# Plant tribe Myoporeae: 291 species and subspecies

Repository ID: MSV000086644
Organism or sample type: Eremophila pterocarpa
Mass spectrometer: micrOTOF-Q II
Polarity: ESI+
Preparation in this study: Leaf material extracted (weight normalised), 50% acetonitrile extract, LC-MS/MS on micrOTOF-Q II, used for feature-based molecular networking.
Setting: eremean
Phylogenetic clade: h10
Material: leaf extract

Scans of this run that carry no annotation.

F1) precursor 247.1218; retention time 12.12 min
**TALL [over 40%]** 83.0484,161.0955,189.0912
**MEDIUM [10 to 40%]** 91.0540,105.0697,119.0883,128.0607,133.1035,143.0857,190.0941
**SHORT [up to 10%]** 71.0555,79.0517,81.0691,93.0695,95.0193,106.0731,107.0824,109.1057,111.0468,117.0676,119.0473,121.0976,123.0758,129.0715,130.0758,131.0897,133.1580,144.0930,145.1013,146.0706,147.0778,159.0795,162.0946,187.1103,201.1268,219.1282

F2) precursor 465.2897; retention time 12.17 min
**TALL [over 40%]** 151.0749
**MEDIUM [10 to 40%]** 135.0815,139.1116,152.0778,163.0772,219.1393,231.1334,367.2239
**SHORT [up to 10%]** 81.0663,83.0721,123.0767,134.1084,140.1606,149.0606,161.1009,173.0950,177.0966,183.1261,187.1363,201.1492,213.1253,217.1728,220.1344,227.1434,232.1510,239.1316,259.1481,267.1665,287.0749,299.2065,300.2045,300.2570,307.1585,349.2194,368.2284,447.3559

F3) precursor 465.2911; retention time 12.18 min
**TALL [over 40%]** 151.0744
**MEDIUM [10 to 40%]** 135.0786,152.0782,219.1394,231.1359,299.1993,367.2235
**SHORT [up to 10%]** 85.0666,109.0694,121.0973,131.0521,137.0937,139.1104,147.0808,147.1201,149.0695,149.0965,157.0771,163.0747,175.1075,175.1448,177.0913,189.0919,189.1299,199.1078,201.1245,211.1435,213.1276,215.1407,217.1215,349.2181,365.2251,368.2328,383.2148,401.3425,447.2971

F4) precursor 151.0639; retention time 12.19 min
**TALL [over 40%]** 79.0543,81.0332,81.0691,105.0698
**MEDIUM [10 to 40%]** 67.0545,77.0394,82.0718,83.0498,91.0551,95.0487,103.0539,107.0583,109.0630
**SHORT [up to 10%]** 69.0346,80.0648,82.0391,93.0689,95.0853,95.1024,105.1048,106.0703,123.0815

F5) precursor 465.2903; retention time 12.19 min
**TALL [over 40%]** 151.0747
**MEDIUM [10 to 40%]** 135.0788,152.0778,217.1198,219.1362,231.1362,299.2006
**SHORT [up to 10%]** 95.0491,95.0843,107.0852,121.1006,123.1150,133.0643,139.1114,149.0598,159.0779,163.0772,173.0912,175.1082,177.0916,199.1159,201.1273,213.1279,215.1434,218.1203,220.1419,232.1400,233.1537,300.2234,327.1547,365.2085,367.2243,368.2247,391.2231,429.2777,447.2821

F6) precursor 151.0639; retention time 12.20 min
**TALL [over 40%]** 77.0378,79.0552,81.0334,81.0692,105.0702
**MEDIUM [10 to 40%]** 65.0372,67.0547,91.0527,103.0525,109.0642
**SHORT [up to 10%]** 82.0398,83.0476,93.0756,95.0129,95.0488,95.0755,106.0764,107.0486,108.0552,121.0607,122.0658,123.0851,132.0619,133.0572

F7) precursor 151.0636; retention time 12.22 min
**TALL [over 40%]** 79.0536,81.0330
**MEDIUM [10 to 40%]** 67.0526,77.0402,81.0703,91.0537,95.0499,105.0699,109.0629
**SHORT [up to 10%]** 57.0342,65.0365,66.0457,69.0331,80.0596,82.0385,82.0708,83.0497,92.0633,93.0671,95.0115,95.0829,103.0540,104.0607,105.0449,106.0743,107.0517,108.0556,123.0803,133.0642

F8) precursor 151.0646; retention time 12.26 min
**TALL [over 40%]** 77.0391,79.0539,81.0330,81.0691
**MEDIUM [10 to 40%]** 91.0527,95.0500,95.0852,103.0551,105.0719,107.0488,109.0645
**SHORT [up to 10%]** 65.0374,67.0580,69.0321,78.0456,80.0577,82.0397,82.0698,83.0502,93.0706,94.0821,105.0389,108.0550,115.0529,122.0779

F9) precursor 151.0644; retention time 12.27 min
**TALL [over 40%]** 79.0541,81.0325,81.0706,105.0686
**MEDIUM [10 to 40%]** 67.0547,77.0390,80.0590,91.0533,95.0847,103.0553,109.0659
**SHORT [up to 10%]** 65.0362,79.0917,82.0373,82.0722,95.0515,106.0709,107.0479,108.0595,123.0791

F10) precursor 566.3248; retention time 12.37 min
**TALL [over 40%]** 183.0636
**MEDIUM [10 to 40%]** 167.0730,231.1422,249.1485
**SHORT [up to 10%]** 151.0771,165.0524,167.9285,184.0677,185.0739,213.1237,265.1472,383.1292,477.1450,514.2560

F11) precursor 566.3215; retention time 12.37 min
**TALL [over 40%]** 183.0650
**MEDIUM [10 to 40%]** 184.0656,231.1394,249.1612
**SHORT [up to 10%]** 81.0690,83.0465,135.1283,143.0864,151.0733,167.0686,250.1496,265.1431,496.3426

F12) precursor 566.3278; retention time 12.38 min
**TALL [over 40%]** 183.0657
**MEDIUM [10 to 40%]** 167.0699,184.0674,265.1442
**SHORT [up to 10%]** 83.0519,121.1039,151.0822,168.0773,213.1289,231.1334,231.1697,232.1362,247.1673,249.1455,270.1922,429.2223,477.2455,495.2445

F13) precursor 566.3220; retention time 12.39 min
**TALL [over 40%]** 183.0651
**MEDIUM [10 to 40%]** 184.0711,231.1373,265.1380
**SHORT [up to 10%]** 83.0473,151.0749,165.0501,166.0673,167.0683,173.0919,173.1377,181.1287,185.1215,189.1153,193.0737,214.1519,229.1225,232.1408,247.1620,249.1439,335.0798

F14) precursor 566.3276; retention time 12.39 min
**TALL [over 40%]** 183.0653
**MEDIUM [10 to 40%]** 167.0708,249.1438
**SHORT [up to 10%]** 83.0470,123.0435,151.0890,163.0729,165.0514,173.0892,184.0660,185.0724,191.0789,231.1335,265.1528,413.1993,421.1015,483.2435,495.2699

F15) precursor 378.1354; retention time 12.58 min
**TALL [over 40%]** 183.0644
**MEDIUM [10 to 40%]** 83.0490,123.0439,165.0565
**SHORT [up to 10%]** 95.0522,105.0358,115.0186,121.0126,141.0471,163.0772,166.0565,184.0706,197.0310,245.0249,245.0616,281.1323

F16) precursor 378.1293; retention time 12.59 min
**TALL [over 40%]** 183.0663
**MEDIUM [10 to 40%]** 83.0490,121.0099,123.0435,165.0548
**SHORT [up to 10%]** 73.0119,93.0721,135.0808,140.1563,163.0307,163.0744,165.0930,184.0727,197.0292,201.0554,205.1176,207.0623,221.1272,223.0976,223.1594,225.0719,245.0287,245.0693,281.1419

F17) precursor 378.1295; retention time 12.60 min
**TALL [over 40%]** 183.0663
**MEDIUM [10 to 40%]** 83.0475,123.0435
**SHORT [up to 10%]** 67.0484,73.0119,95.0480,105.0357,115.0182,121.0112,124.0488,163.0644,165.0534,166.0607,184.0661,197.0227,225.0736,234.2494,245.0212,281.1487

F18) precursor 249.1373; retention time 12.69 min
**TALL [over 40%]** 83.0480,135.1169
**MEDIUM [10 to 40%]** 93.0696,95.0115,107.0841
**SHORT [up to 10%]** 81.0787,84.0500,91.0555,105.0758,108.0848,119.0852,121.0973,129.0672,136.1185,143.0853,147.0830,159.1165,161.1281

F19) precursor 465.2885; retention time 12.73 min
**TALL [over 40%]** 151.0744
**MEDIUM [10 to 40%]** 152.0781,231.1358
**SHORT [up to 10%]** 81.0685,85.0619,109.0634,121.0963,133.0580,135.0826,139.1180,147.0811,149.0556,159.1262,171.0591,175.0692,199.1204,201.1218,213.1319,215.1445,217.1161,218.1323,219.1355,232.1460,233.1581,234.1649,239.1932,283.2495,299.2058,300.1968,301.1437,319.1522,366.2108,367.2334,368.2291,383.2325,447.2899

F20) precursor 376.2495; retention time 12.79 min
**TALL [over 40%]** 183.0670,292.2020,302.1837
**MEDIUM [10 to 40%]** 123.0432,125.0801,157.0893,175.0750,208.1741,209.1219,275.1787,293.1944,339.2205

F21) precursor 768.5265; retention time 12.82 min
**TALL [over 40%]** 376.2608,393.2885
**MEDIUM [10 to 40%]** 377.2582,394.2794
**SHORT [up to 10%]** 378.2492,395.2742,625.0522

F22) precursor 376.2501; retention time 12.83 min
**TALL [over 40%]** 209.1268,292.2045,293.1871,302.1829
**MEDIUM [10 to 40%]** 218.1321,275.1724,294.1863,303.1910,358.2546
**SHORT [up to 10%]** 57.0715,125.0733,183.0635,208.1434,210.1170,210.1573,219.1109,274.1880,276.1806,293.2863,359.2512,359.3235

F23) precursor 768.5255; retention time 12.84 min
**TALL [over 40%]** 376.2592,393.2839
**MEDIUM [10 to 40%]** 377.2591,394.2871
**SHORT [up to 10%]** 376.4207,378.2639,394.3939,395.2810,395.3777

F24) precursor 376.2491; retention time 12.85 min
**TALL [over 40%]** 292.2013,293.1872,302.1856
**MEDIUM [10 to 40%]** 209.1280,275.1719,294.1880,303.2051,358.2476
**SHORT [up to 10%]** 126.0547,208.1426,210.1284,218.1291,219.1098,276.1731

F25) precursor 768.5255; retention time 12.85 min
**TALL [over 40%]** 376.2585,393.2835
**MEDIUM [10 to 40%]** 377.2585,394.2878
**SHORT [up to 10%]** 378.2583,393.4388,395.2951,707.4656,752.5756

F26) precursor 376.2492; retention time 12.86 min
**TALL [over 40%]** 292.2000,293.1887,302.1852
**MEDIUM [10 to 40%]** 209.1286,358.2482
**SHORT [up to 10%]** 208.1398,210.1281,218.1303,219.1137,274.1853,275.1827,276.1849,294.1931,303.1879,359.2617

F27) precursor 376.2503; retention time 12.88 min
**TALL [over 40%]** 292.1998,293.1875,302.1851
**MEDIUM [10 to 40%]** 209.1275,303.1902,358.2466
**SHORT [up to 10%]** 208.1524,210.1211,218.1289,275.1707,294.1971,359.2430

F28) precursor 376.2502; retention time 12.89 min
**TALL [over 40%]** 209.1299,292.1989,293.1844,302.1868
**MEDIUM [10 to 40%]** 218.1339,275.1734,294.1865,303.1913,358.2479
**SHORT [up to 10%]** 125.0687,126.0549,208.1475,210.1322

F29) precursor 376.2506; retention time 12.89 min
**TALL [over 40%]** 292.1993,293.1874,302.1848
**MEDIUM [10 to 40%]** 209.1253,218.1310,294.1916,303.1887,358.2567
**SHORT [up to 10%]** 125.0685,126.0526,191.1133,210.1181,218.1878,275.1783,303.8056,358.3012,359.2535

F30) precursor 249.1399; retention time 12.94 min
**TALL [over 40%]** 83.0506,95.0129,147.0796
**MEDIUM [10 to 40%]** 119.0841,129.0686,151.0727
**SHORT [up to 10%]** 79.0532,84.0528,85.0626,93.0696,94.0727,95.0758,96.0176,105.0703,120.1206,121.0983,131.0834,157.0922,175.0842

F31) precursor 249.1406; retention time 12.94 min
**TALL [over 40%]** 83.0485,95.0134
**MEDIUM [10 to 40%]** 147.0803
**SHORT [up to 10%]** 79.0533,81.0319,81.0702,84.0509,91.0539,93.0703,96.0157,97.0125,105.0699,109.0639,119.0887,121.0989,123.0767,125.0577,129.0698,143.0908,146.0703,148.0826,151.0774

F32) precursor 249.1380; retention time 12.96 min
**TALL [over 40%]** 83.0489,95.0121
**MEDIUM [10 to 40%]** 147.0798
**SHORT [up to 10%]** 67.0701,79.0530,81.0326,81.0736,84.0523,85.0632,91.0570,93.0677,96.0155,99.0804,105.0673,107.0844,109.0630,117.0651,119.0833,121.0270,121.1021,122.1054,122.1329,123.0830,125.0632,129.0664,131.0829,132.0745,133.0677,135.1186,148.0802,151.0748,152.0793,159.1276,165.0896

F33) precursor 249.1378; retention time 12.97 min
**TALL [over 40%]** 83.0487,95.0121
**MEDIUM [10 to 40%]** 147.0803,151.0751
**SHORT [up to 10%]** 67.0165,79.0537,81.0316,81.0688,81.1067,84.0528,85.0647,91.0534,93.0698,95.0864,96.0185,97.0636,105.0689,107.0496,107.0846,109.0644,119.0853,121.0702,121.1012,122.0688,123.0781,125.0570,129.0715,133.0658,139.1168,148.0844,149.0604,152.0806,165.0873,171.0834

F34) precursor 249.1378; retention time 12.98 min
**TALL [over 40%]** 83.0487,95.0123
**MEDIUM [10 to 40%]** 147.0808,151.0746
**SHORT [up to 10%]** 79.0532,81.0337,81.0714,83.0868,84.0528,91.0545,93.0691,96.0156,99.0798,105.0704,109.0648,119.0837,121.0269,121.0972,123.0790,125.0563,129.0687,130.0728,133.0636,145.1007,152.0769,165.0887,175.0738

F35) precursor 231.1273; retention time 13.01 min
**TALL [over 40%]** 83.0496,95.0126
**MEDIUM [10 to 40%]** 84.0530,105.0702,133.0627
**SHORT [up to 10%]** 83.0955,93.0675,109.0619,119.0846,121.0385,123.0796,158.0652,161.1266,182.1133

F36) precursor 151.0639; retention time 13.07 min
**TALL [over 40%]** 79.0533,81.0333,81.0691
**MEDIUM [10 to 40%]** 67.0535,77.0386,82.0395,82.0738,91.0534,95.0508,105.0701,109.0616
**SHORT [up to 10%]** 58.9442,68.0316,83.0505,93.0679,95.0212,103.0514,121.0610,123.0772

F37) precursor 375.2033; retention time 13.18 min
**TALL [over 40%]** 83.0483,95.0480,147.0809,201.1281,292.2098,292.2608,293.1817,302.1862
**MEDIUM [10 to 40%]** 173.1313,209.1746,213.1200,269.1964,293.2316,297.1862,375.2040

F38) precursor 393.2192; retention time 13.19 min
**TALL [over 40%]** 376.2587
**MEDIUM [10 to 40%]** 191.1452,377.2527
**SHORT [up to 10%]** 175.1456,201.1323,219.1355,293.1855,297.1661,302.1670,378.2568

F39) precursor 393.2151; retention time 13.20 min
**TALL [over 40%]** 376.2577
**MEDIUM [10 to 40%]** 95.0488,201.1280,377.2612
**SHORT [up to 10%]** 119.0866,133.1012,151.0785,165.1053,175.1450,191.1419,202.1352,209.1542,215.1341,219.1366,219.1583,220.1366,247.1317,255.1570,279.2346,297.1638,302.1783,315.1925,315.2692,377.3284,378.2611

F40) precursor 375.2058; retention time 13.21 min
**TALL [over 40%]** 83.0488,95.0484,201.1275
**MEDIUM [10 to 40%]** 67.0550,95.0824,113.0981,119.0881,121.0977,173.1334,191.1387,209.1222,279.1776,292.2112,293.1913,302.1815,315.1918
**SHORT [up to 10%]** 96.0518,123.0397,135.0806,151.0756,163.1563,175.1505,177.0874,177.1331,187.1466,193.1548,202.1240,215.1058,227.1383,231.1338,255.1727,269.2058,286.2229,297.1851,302.2593,334.1984
